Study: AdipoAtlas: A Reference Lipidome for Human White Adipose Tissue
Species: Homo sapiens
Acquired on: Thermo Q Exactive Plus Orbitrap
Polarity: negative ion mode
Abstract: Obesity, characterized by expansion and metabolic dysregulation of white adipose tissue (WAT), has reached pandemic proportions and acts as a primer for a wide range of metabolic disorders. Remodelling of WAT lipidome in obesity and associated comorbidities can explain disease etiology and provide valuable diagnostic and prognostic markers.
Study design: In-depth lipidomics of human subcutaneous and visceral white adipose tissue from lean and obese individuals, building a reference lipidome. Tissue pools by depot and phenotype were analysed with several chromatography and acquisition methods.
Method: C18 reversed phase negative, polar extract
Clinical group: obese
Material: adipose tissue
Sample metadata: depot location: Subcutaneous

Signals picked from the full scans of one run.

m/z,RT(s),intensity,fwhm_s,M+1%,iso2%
843.584,1067,1.8e5,11,-,-
736.529,1067,1.3e5,12,49,13
715.573,1067,5.1e4,9,43,-
790.539,1068,6.0e4,10,-,-
100.905,1070,1.5e5,11,-,-
748.549,1070,4.6e4,13,49,-
872.563,1070,1.0e6,21,49,16
846.547,1070,2.5e5,20,46,-
934.534,1070,7.6e4,21,56,-
827.628,1070,6.1e4,15,-,-
581.526,1070,6.0e4,12,-,-
914.534,1070,5.6e4,26,-,-
856.538,1070,4.1e4,15,-,-
201.146,1070,3.8e4,15,-,-
800.581,1071,4.7e4,17,60,-
795.550,1071,5.1e4,22,-,-
744.553,1072,7.8e4,5,-,-
804.615,1072,7.5e4,5,20,-
772.549,1072,5.4e4,11,41,-
133.012,1072,4.0e4,33,-,-
804.536,1072,6.5e4,16,52,-
596.526,1072,3.8e4,9,-,-
804.616,1074,6.5e4,9,-,-
115.021,1075,7.6e4,4,-,-
822.565,1076,1.1e5,13,-,-
794.547,1077,1.0e5,22,-,-
768.555,1077,6.6e4,14,53,-
823.569,1077,5.1e4,12,-,-
801.613,1079,4.9e5,16,46,12
724.529,1079,3.0e5,13,43,-
584.526,1079,2.5e5,10,43,9
940.550,1079,2.5e5,25,51,19
923.582,1079,1.3e5,13,-,-
853.644,1079,6.3e4,25,55,-
840.613,1079,5.9e4,13,44,17
1002.521,1079,4.3e4,12,54,-
869.600,1079,4.2e4,17,69,-
862.535,1079,4.1e4,25,68,-
924.585,1081,4.1e4,13,-,-
716.523,1082,5.4e5,12,41,-
922.579,1082,2.4e5,14,-,-
880.607,1082,1.1e5,17,55,-
990.566,1082,7.4e4,14,-,-
775.550,1082,5.2e4,14,46,-
178.978,1083,2.1e5,8,-,-
744.546,1083,4.1e4,4,-,-
991.569,1084,4.0e4,12,-,-
1008.538,1084,6.6e4,16,-,-
784.511,1084,6.2e4,10,45,-
718.529,1084,5.4e4,11,-,-
736.529,1086,1.2e5,13,48,-
633.557,1086,7.7e4,11,-,-
226.966,1087,1.3e5,9,-,-
766.539,1088,1.1e6,11,46,-
628.552,1088,9.5e4,11,45,-
834.527,1089,1.4e5,11,52,-
134.866,1090,3.8e5,13,-,-
768.544,1090,1.3e5,10,-,-
902.514,1091,4.5e4,11,-,-
178.978,1091,2.5e5,39,-,-
833.601,1091,1.4e5,18,19,-
115.021,1091,8.7e4,25,-,-
596.526,1092,7.5e4,10,41,-
1028.537,1092,4.7e4,15,57,-
160.976,1093,7.4e4,19,-,-
226.966,1093,1.9e5,8,-,-
898.579,1094,7.2e5,18,51,15
792.576,1094,9.2e4,18,-,-
820.563,1094,7.9e4,18,58,-
960.549,1094,6.4e4,15,49,-
832.598,1095,7.0e5,18,-,-
966.566,1095,2.6e5,20,-,-
968.573,1095,4.5e4,17,-,-
888.551,1097,5.1e4,19,57,-
160.976,1098,7.8e4,4,-,-
1034.554,1099,1.1e5,19,-,-
793.579,1099,4.2e4,18,-,-
750.544,1100,2.9e5,12,49,11
967.569,1100,1.4e5,19,-,-
742.539,1100,5.2e5,10,48,-
810.527,1101,8.5e4,11,48,17
818.532,1101,5.5e4,9,41,-
777.613,1102,9.5e4,15,-,-
1102.541,1103,4.8e4,18,60,-
774.544,1103,2.2e5,10,48,8
629.480,1103,1.2e5,11,41,10
160.976,1103,1.0e5,7,-,-
1035.557,1103,6.5e4,19,35,-
744.545,1103,6.4e4,10,-,-
778.616,1103,4.7e4,16,-,-
568.531,1104,1.4e5,11,39,-
656.499,1104,1.1e5,13,-,-
842.532,1104,3.7e4,9,51,-
655.496,1106,2.7e5,12,-,-
654.500,1106,7.5e4,12,-,-
160.976,1109,1.1e5,6,-,-
789.611,1110,1.2e5,16,49,-
239.060,1110,8.9e4,8,-,-
584.518,1110,5.6e4,11,39,30
841.644,1110,3.8e4,26,61,-
594.547,1110,4.8e5,11,39,9
790.587,1110,1.6e5,13,-,-
313.078,1110,4.9e4,9,23,-
992.543,1112,4.1e4,16,-,-
925.560,1112,5.5e4,15,-,-
762.565,1116,9.0e5,18,48,11
856.607,1116,5.0e5,16,50,-
856.569,1116,2.0e5,16,-,-
924.556,1116,9.6e4,18,-,-
924.594,1116,9.5e4,19,-,-
789.584,1118,6.0e5,18,-,-
838.597,1118,4.3e5,15,51,-
830.553,1118,1.4e5,20,49,-
857.572,1118,1.1e5,18,-,-
898.541,1118,6.7e4,18,47,-
680.515,1118,6.4e4,12,-,-
925.599,1118,5.2e4,15,29,-
728.550,1118,4.5e4,10,-,-
674.513,1118,4.0e4,11,-,-
700.529,1118,1.0e6,12,42,11
726.544,1118,3.7e5,12,-,-
681.511,1118,2.2e5,13,43,12
768.516,1118,1.6e5,12,44,12
818.592,1118,1.5e5,18,53,10
768.555,1118,1.1e5,11,47,-
906.584,1118,7.0e4,17,51,-
858.615,1118,6.8e4,16,-,-
836.503,1119,6.0e4,12,49,17
160.976,1120,1.0e5,17,-,-
815.628,1120,4.6e4,16,43,-
887.522,1123,8.7e4,11,25,-
707.527,1124,1.0e5,12,48,-
818.532,1125,4.6e5,11,44,9
886.519,1125,1.7e5,11,-,-
954.506,1125,8.1e4,12,54,18
116.921,1125,5.4e4,32,-,-
1235.799,1125,4.7e4,9,61,-
1022.494,1125,4.3e4,11,59,-
159.975,1126,5.8e4,27,-,-
776.560,1126,1.9e5,12,51,17
816.612,1126,1.5e5,19,43,-
792.603,1127,5.2e4,21,-,-
770.571,1132,5.5e4,25,-,-
468.896,1132,4.1e4,22,-,-
588.898,1133,9.2e4,18,-,-
442.894,1133,7.5e4,18,-,-
508.876,1133,5.3e4,22,-,-
248.960,1133,1.2e6,36,-,-
610.541,1133,7.2e5,11,41,8
790.597,1133,3.8e5,21,53,-
814.597,1133,3.3e5,20,46,-
764.582,1133,2.3e5,19,45,-
306.919,1133,1.8e5,23,-,-
840.613,1133,1.3e5,21,46,14
600.513,1133,1.2e5,10,50,34
858.584,1133,8.3e4,16,48,-
662.573,1133,7.9e4,13,44,-
308.916,1133,6.4e4,17,-,-
882.584,1133,6.4e4,19,64,-
436.877,1133,4.3e4,22,-,-
452.923,1134,2.9e5,22,-,-
160.976,1134,1.2e5,6,-,-
170.944,1134,3.7e4,24,-,-
446.906,1134,2.3e5,24,10,-
650.868,1134,4.9e4,18,-,-
430.928,1135,5.6e4,23,-,-
240.929,1135,5.5e4,20,-,-
300.902,1135,5.3e4,22,-,-
514.893,1136,1.6e5,22,-,-
510.881,1136,5.1e4,17,-,-
504.864,1136,3.8e4,18,-,-
374.906,1136,9.3e4,21,-,-
795.535,1136,4.6e4,12,22,-
385.939,1136,4.0e4,21,-,-
520.910,1137,1.6e5,21,-,-
582.881,1137,1.0e5,19,-,-
322.904,1137,6.8e4,25,-,-
440.889,1137,6.0e4,26,-,-
862.519,1137,3.9e4,11,54,-
726.544,1137,4.6e5,12,42,11
368.889,1137,7.2e4,23,-,-
627.532,1137,5.5e4,15,-,-
882.623,1137,5.4e4,12,45,-
390.892,1137,4.4e4,21,-,-
656.885,1137,3.8e4,17,-,-
832.569,1138,4.4e4,13,-,-
794.532,1139,8.3e4,13,-,-
160.976,1140,1.2e5,7,-,-
626.528,1141,1.0e5,9,-,-
636.557,1142,5.9e5,10,41,12
856.663,1142,7.3e5,17,-,-
923.647,1142,2.9e5,16,56,17
688.588,1142,1.8e5,17,47,11
991.634,1142,1.4e5,13,52,20
1059.622,1142,6.2e4,11,56,24
858.669,1142,4.5e4,16,-,-
640.552,1142,4.3e4,10,-,-
722.513,1144,2.5e5,10,-,-
748.528,1144,9.4e4,11,45,-
1008.667,1145,4.8e4,10,-,-
